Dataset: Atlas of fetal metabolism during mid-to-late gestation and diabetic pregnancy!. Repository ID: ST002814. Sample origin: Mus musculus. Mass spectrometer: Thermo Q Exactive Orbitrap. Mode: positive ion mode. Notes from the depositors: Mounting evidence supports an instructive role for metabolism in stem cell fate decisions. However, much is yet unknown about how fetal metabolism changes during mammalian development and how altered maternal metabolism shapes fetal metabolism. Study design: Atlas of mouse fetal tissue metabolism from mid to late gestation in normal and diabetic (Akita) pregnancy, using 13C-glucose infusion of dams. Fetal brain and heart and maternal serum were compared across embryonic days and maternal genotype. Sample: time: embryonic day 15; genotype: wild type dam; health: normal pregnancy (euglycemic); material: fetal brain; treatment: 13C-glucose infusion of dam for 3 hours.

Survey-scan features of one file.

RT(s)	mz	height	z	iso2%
924	195.9734	5.3e3	-	-
924	314.1777	5.0e3	-	-
924	299.9552	4.7e3	-	-
924	313.9323	3.6e3	-	-
928	462.1439	4.9e3	-	-
931	415.2091	4.3e3	-	-
931	227.1380	4.1e3	-	-
931	379.8977	4.0e3	-	-
935	251.0534	5.1e3	-	-
935	213.1315	4.5e3	-	-
935	445.0533	4.3e3	-	-
935	140.9585	4.2e3	-	-
935	182.1169	4.1e3	-	-
935	141.0654	3.9e3	-	-
939	294.0238	8.8e3	-	-
939	279.0920	4.9e3	-	-
939	334.9595	4.4e3	-	-
939	199.0138	4.1e3	-	-
939	81.0451	4.0e3	-	-
939	184.9607	3.9e3	-	-
942	212.0583	5.4e4	-	-
942	212.0646	2.4e4	-	-
942	375.9355	2.4e4	-	-
942	221.0161	1.4e4	-	-
942	202.0678	1.3e4	-	-
942	452.8788	1.1e4	-	-
942	311.9434	9.4e3	-	-
942	432.8850	8.4e3	-	-
942	352.9698	7.5e3	-	-
942	280.2621	6.9e3	-	-
942	392.2855	5.3e3	-	-
942	218.1014	4.2e3	-	-
942	354.2832	4.1e3	-	-
942	261.1585	4.0e3	-	-
942	155.0696	3.9e3	-	-
945	212.1266	6.1e4	-	-
945	212.1369	1.8e4	-	-
945	352.9356	6.3e3	-	-
945	226.1068	4.9e3	-	-
945	174.1483	4.2e3	-	-
945	278.2103	4.0e3	-	-
945	194.0975	4.0e3	-	-
952	454.8672	6.1e3	-	-
956	212.0111	4.3e4	-	-
956	212.0702	1.7e4	-	-
956	252.0477	5.0e3	-	-
956	318.9372	4.8e3	-	-
956	204.1589	4.4e3	-	-
956	112.0757	4.0e3	-	-
956	163.0747	3.6e3	-	-
959	212.0740	1.5e4	-	-
959	212.0775	1.2e4	-	-
959	166.0492	4.5e3	-	-
963	373.9433	1.4e4	-	-
963	143.0480	8.4e3	-	-
963	419.8905	5.5e3	-	-
963	331.9427	5.2e3	-	-
963	138.0657	4.4e3	-	-
963	138.0545	3.8e3	-	-
966	274.9927	3.0e4	-	-
966	290.0333	1.4e4	-	-
966	545.9965	8.3e3	-	-
966	437.8970	6.8e3	-	-
966	222.1115	3.9e3	-	-
970	122.0061	3.8e4	-	-
970	269.0032	1.4e4	-	-
970	212.1162	1.2e4	-	-
970	256.9822	9.1e3	-	-
970	284.1954	8.3e3	-	-
970	437.9229	7.7e3	-	-
970	173.1359	5.9e3	-	-
970	347.9798	5.2e3	-	-
970	288.2519	4.3e3	-	-
970	91.0539	4.3e3	-	-
970	353.2053	4.2e3	-	-
973	280.9825	9.4e3	-	-
973	453.9006	7.6e3	-	-
973	161.0495	5.2e3	-	-
973	384.2189	4.7e3	-	-
973	189.1478	4.4e3	-	-
977	212.0587	3.8e4	-	-
977	297.9587	3.3e4	-	-
977	450.0082	7.2e3	-	-
977	118.1201	6.6e3	-	-
977	541.0405	5.5e3	-	-
977	174.1483	4.9e3	-	-
977	355.9439	4.6e3	-	-
977	199.0137	4.6e3	-	-
977	352.9194	4.4e3	-	-
977	286.1999	4.3e3	-	-
977	88.0581	4.1e3	-	-
977	174.0755	3.8e3	-	-
980	370.9803	1.4e4	-	-
980	216.0472	1.2e4	-	-
980	304.9354	6.6e3	-	-
980	282.9717	4.9e3	-	-
980	183.0973	4.5e3	-	-
980	240.9970	4.3e3	-	-
980	158.9214	4.3e3	-	-
980	175.1071	4.3e3	-	-
980	200.2004	4.2e3	-	-
980	206.1384	3.9e3	-	-
983	212.1793	2.0e4	-	-
983	212.0650	1.4e4	-	-
983	332.0519	3.9e3	-	-
987	351.9357	3.5e4	-	-
987	142.0513	5.4e3	-	-
987	104.0988	5.2e3	-	-
987	289.9325	4.6e3	-	-
990	275.9769	7.5e3	-	-
994	337.9391	7.5e3	-	-
994	232.1169	6.1e3	-	-
994	316.9896	5.2e3	-	-
994	198.0963	5.1e3	-	-
997	212.1751	4.3e4	-	-
997	212.1225	1.2e4	-	-
997	325.9590	6.2e3	-	-
997	419.9132	5.6e3	-	-
997	100.0244	5.3e3	-	-
997	203.9929	5.1e3	-	-
997	187.1322	4.3e3	-	-
997	164.0077	4.0e3	-	-
1001	212.1380	1.6e4	-	-
1001	233.9667	1.5e4	-	-
1001	300.9216	1.3e4	-	-
1001	180.0022	6.5e3	-	-
1001	538.8369	6.0e3	-	-
1001	259.9615	4.8e3	-	-
1001	375.9235	4.8e3	-	-
1001	171.1198	4.8e3	-	-
1001	415.9141	3.9e3	-	-
1004	300.1931	5.4e3	-	-
1004	155.9896	5.2e3	-	-
1008	197.0162	7.5e4	-	-
1008	198.0003	4.0e4	-	-
1008	250.9931	3.1e4	-	-
1008	251.9770	2.3e4	-	-
1008	174.0003	1.9e4	-	-
1008	199.9952	1.4e4	-	-
1008	277.9562	1.2e4	-	-
1008	247.9817	9.2e3	-	-
1008	257.9662	8.5e3	-	-
1008	156.0021	8.0e3	-	-
1008	403.9359	7.8e3	-	-
1008	260.9964	6.9e3	-	-
1008	245.0189	6.3e3	-	-
1008	171.0876	5.8e3	-	-
1008	352.9358	5.4e3	-	-
1008	281.9693	4.2e3	-	-
1008	137.9798	4.2e3	-	-
1008	141.1017	4.2e3	-	-
1008	335.9055	4.2e3	-	-
1008	206.1383	4.0e3	-	-
1011	346.9803	3.0e4	-	-
1011	173.0163	1.7e4	-	-
1011	178.9023	4.7e3	-	-
1011	197.1527	4.2e3	-	-
1011	213.0634	4.1e3	-	-
1015	378.8988	2.0e4	-	-
1015	240.0470	8.1e3	-	-
1015	144.0424	7.5e3	-	-
1015	253.1462	4.8e3	-	-
1015	172.1689	4.8e3	-	-
1015	284.2935	4.5e3	-	-
1018	273.9588	5.0e4	-	-
1018	162.0699	1.3e4	-	-
1018	113.0596	4.9e3	-	-
1018	185.1531	4.6e3	-	-
1022	239.9631	8.9e3	-	-
1022	199.9791	7.1e3	-	-
1022	104.0822	5.8e3	-	-
1022	334.9595	5.1e3	-	-
1022	160.1074	5.1e3	-	-
1022	198.0160	4.7e3	-	-
1022	174.0127	4.7e3	-	-
1025	222.9646	5.1e3	-	-
1025	219.9702	4.8e3	-	-
1028	143.0391	1.6e5	-	-
1028	212.1291	6.6e4	1	-
1028	212.1775	4.1e4	-	-
1028	274.9427	1.6e4	-	-
1028	168.0431	6.8e3	-	-
1028	223.9852	6.3e3	-	-
1028	223.9791	5.7e3	-	-
1028	188.9570	3.9e3	-	-
1028	138.0545	3.7e3	-	-
1028	190.9566	3.7e3	-	-
1032	222.9454	7.2e3	-	-
1035	96.9574	1.2e4	-	-
1035	196.9662	9.6e3	-	-
1035	167.0462	5.0e3	-	-
1035	116.0018	4.6e3	-	-
1039	212.1047	4.7e4	-	-
1039	120.0234	1.3e4	-	-
1039	226.1066	4.8e3	-	-
1039	123.0068	4.6e3	-	-
1042	126.0523	1.4e4	-	-
1042	122.9695	6.1e3	-	-
1042	138.0700	4.2e3	-	-
1046	261.9447	6.4e3	-	-
1046	95.0397	5.8e3	-	-
1046	140.9585	5.2e3	-	-
1046	462.8804	4.5e3	-	-
1049	212.1264	5.3e4	-	-
1049	212.0634	3.2e4	-	-
1049	340.9141	2.2e4	-	-
1049	178.9679	1.0e4	-	-
1049	161.9982	6.2e3	-	-
1049	536.8606	6.1e3	-	-
1049	220.9185	4.7e3	-	-
1049	143.0698	4.4e3	-	-
1049	360.9008	4.2e3	-	-
1049	353.2049	4.0e3	-	-
1053	212.0104	4.1e4	-	-
1053	374.9016	2.8e4	-	-
1053	212.1108	1.0e4	-	-
1053	378.8725	9.9e3	-	-
1053	438.8383	7.1e3	-	-
1053	102.0130	7.0e3	-	-
1053	400.8826	5.7e3	-	-
1053	299.9550	5.2e3	-	-
1053	186.0447	4.3e3	-	-
1056	120.9720	4.9e4	-	-
1056	203.9550	3.6e4	-	-
1056	195.9820	2.9e4	-	-
1056	418.8911	2.6e4	-	-
1056	422.8625	1.5e4	-	-
1056	215.9726	1.1e4	-	-
1056	359.9203	9.4e3	-	-
1056	356.0041	6.7e3	-	-
1056	321.9114	5.7e3	-	-
1056	278.9266	5.6e3	-	-
1056	204.1589	5.0e3	-	-
1056	258.9275	4.8e3	-	-
1056	462.1439	4.5e3	-	-
1056	200.9500	4.2e3	-	-
1056	272.2571	4.1e3	-	-
1056	88.0580	4.0e3	-	-
1056	174.0754	3.6e3	-	-
1060	212.0592	5.6e4	-	-
1060	162.9284	3.7e4	-	-
1060	219.9820	3.6e4	-	-
1060	296.9246	3.2e4	-	-
1060	139.0289	6.4e3	-	-
1060	240.9173	4.7e3	-	-
1060	135.0800	4.4e3	-	-
1060	110.0712	3.9e3	-	-
1063	362.8958	2.0e4	-	-
1063	136.9493	2.0e4	-	-
1063	212.0729	1.7e4	-	-
1063	384.9035	1.1e4	-	-
1063	212.1170	1.0e4	-	-
1063	198.9610	8.4e3	-	-
1063	458.8837	7.7e3	-	-
1063	260.9107	7.2e3	-	-
1063	115.0753	5.5e3	-	-
1063	198.0962	5.2e3	-	-
1063	150.0261	4.0e3	-	-
1067	256.0578	4.1e4	-	-
1067	164.9294	3.6e4	-	-
1067	218.9477	3.2e4	-	-
1067	212.1354	1.4e4	-	-
1067	218.8945	9.7e3	-	-
1067	306.9269	8.9e3	-	-
1067	524.8547	8.2e3	-	-
1067	146.9250	6.6e3	-	-
1067	121.9728	5.7e3	-	-
1067	171.1721	5.6e3	-	-
1067	284.8658	5.2e3	-	-
1070	212.0901	1.1e5	-	-
1070	186.9433	8.9e4	1	14
1070	202.9208	8.6e4	-	-
1070	406.8856	1.8e4	-	-
1070	262.9370	1.2e4	-	-
1070	340.0395	1.2e4	-	-
1070	528.8274	7.2e3	-	-
1070	384.8775	6.4e3	-	-
1070	300.9087	5.5e3	-	-
1070	380.0191	3.8e3	-	-
1073	268.8920	5.4e4	-	-
1073	296.0499	1.8e4	-	-
1073	212.0530	8.2e3	-	-
1073	298.9206	8.1e3	-	-
1073	280.9101	7.8e3	-	-
1073	264.9324	7.7e3	-	-
1073	490.8680	6.7e3	-	-
1073	450.8488	6.6e3	-	-
1073	608.8367	6.3e3	-	-
1073	240.9294	4.9e3	-	-
1073	356.8539	4.7e3	-	-
1077	226.9354	7.2e4	1	13
1077	292.9067	5.4e4	1	12
1077	206.9426	4.3e4	-	-
1077	212.0131	3.6e4	-	-
1077	180.9633	3.1e4	-	-
1077	308.8844	2.8e4	-	-
1077	250.9319	2.6e4	-	-
1077	186.9112	1.7e4	-	-
1077	226.9032	1.6e4	-	-
1077	414.8477	1.5e4	-	-
1077	362.0213	1.4e4	-	-
1077	328.9085	1.3e4	-	-
1077	284.9189	1.1e4	-	-
1077	402.0138	1.1e4	-	-
1077	306.9006	8.9e3	-	-
1077	424.0214	8.6e3	-	-
1077	204.9219	7.8e3	-	-
1077	596.8320	7.7e3	-	-
1077	512.8497	7.3e3	-	-
1077	612.8107	6.2e3	-	-
1077	396.8730	5.7e3	-	-
1077	294.9214	5.4e3	-	-
1077	220.1767	5.4e3	-	-
1077	331.0005	4.2e3	-	-
1080	484.8930	4.5e4	-	-
1080	358.8782	3.4e4	-	-
1080	464.8423	2.6e4	-	-
1080	398.8708	2.3e4	-	-
1080	374.8554	2.0e4	-	-
1080	530.8126	1.2e4	1	-
1080	546.7907	9.8e3	-	-
1080	266.8956	9.8e3	-	-
1080	636.7770	8.3e3	-	-
1080	440.8747	7.2e3	-	-
1080	542.8544	5.4e3	-	-
1084	312.9057	2.5e4	-	-
1084	378.8774	1.9e4	-	-
1084	356.8955	1.9e4	-	-
1084	444.8486	1.4e4	-	-
1084	286.9268	1.3e4	-	-
1084	570.8068	9.4e3	-	-
1084	484.8416	7.2e3	-	-
1084	506.8485	7.1e3	-	-
1084	134.0443	4.8e3	-	-
1084	421.3199	4.5e3	-	-
1087	187.1070	5.8e3	-	-
1087	144.1378	5.5e3	-	-
1087	604.8047	5.1e3	-	-
1087	342.1683	4.4e3	-	-
1091	89.1076	2.2e5	1	-
1091	72.0812	5.0e4	-	-
1091	527.8844	1.1e4	-	-
1091	219.0980	5.5e3	-	-
1094	674.8354	5.5e4	-	-
1094	663.8444	5.0e4	-	-
1094	685.8262	4.0e4	-	-
1094	811.7997	3.2e4	-	-
1094	698.7906	2.7e4	-	-
1094	579.8628	2.4e4	-	-
1094	612.8349	1.8e4	-	-
1094	990.7540	1.5e4	-	-
1094	166.9743	1.4e4	-	-
1094	928.7537	1.2e4	-	-
1094	517.8629	1.2e4	-	-
1094	168.9373	1.0e4	-	-
1094	212.0741	1.0e4	-	-
1094	885.2926	1.0e4	2	-
1094	581.8347	1.0e4	-	-
1094	791.7895	8.2e3	-	-
1094	118.0054	7.6e3	-	-
1094	854.2911	7.2e3	-	-
1094	658.7711	6.9e3	-	-
1094	644.3369	6.7e3	-	-
1094	539.8448	6.7e3	-	-
1094	462.1443	5.2e3	-	-
1094	392.2854	5.0e3	-	-
1097	800.8084	1.2e5	1	-
1097	884.7906	7.6e4	1	-
1097	654.8262	7.3e4	1	-
1097	446.8441	6.9e4	-	-
1097	758.8174	5.7e4	-	-
1097	738.8079	5.1e4	-	-
1097	968.7730	5.0e4	-	-
1097	842.7998	4.9e4	1	-
1097	705.8355	4.5e4	-	-
1097	621.8536	4.1e4	-	-
1097	926.7817	4.1e4	-	-
1097	769.8084	3.9e4	-	-
1097	590.8533	3.8e4	-	-
1097	747.8265	3.8e4	-	-
1097	822.7904	3.8e4	-	-
1097	643.8354	3.7e4	-	-
1097	601.8443	3.3e4	-	-
1097	853.7899	3.0e4	-	-
1097	895.7813	2.7e4	-	-
1097	486.8364	2.5e4	-	-
1097	530.8279	2.4e4	-	-
1097	614.8091	2.4e4	-	-
1097	937.7725	2.3e4	-	-
1097	128.9138	2.3e4	-	-
1097	696.8169	2.2e4	-	-
1097	979.7643	2.1e4	-	-
1097	559.8536	2.1e4	-	-
1097	212.0324	2.1e4	-	-
1097	864.7805	2.0e4	-	-
1097	831.8087	1.9e4	-	-
1097	760.7897	1.8e4	-	-
1097	780.7984	1.6e4	-	-
1097	915.7911	1.5e4	-	-
1097	957.7827	1.5e4	-	-
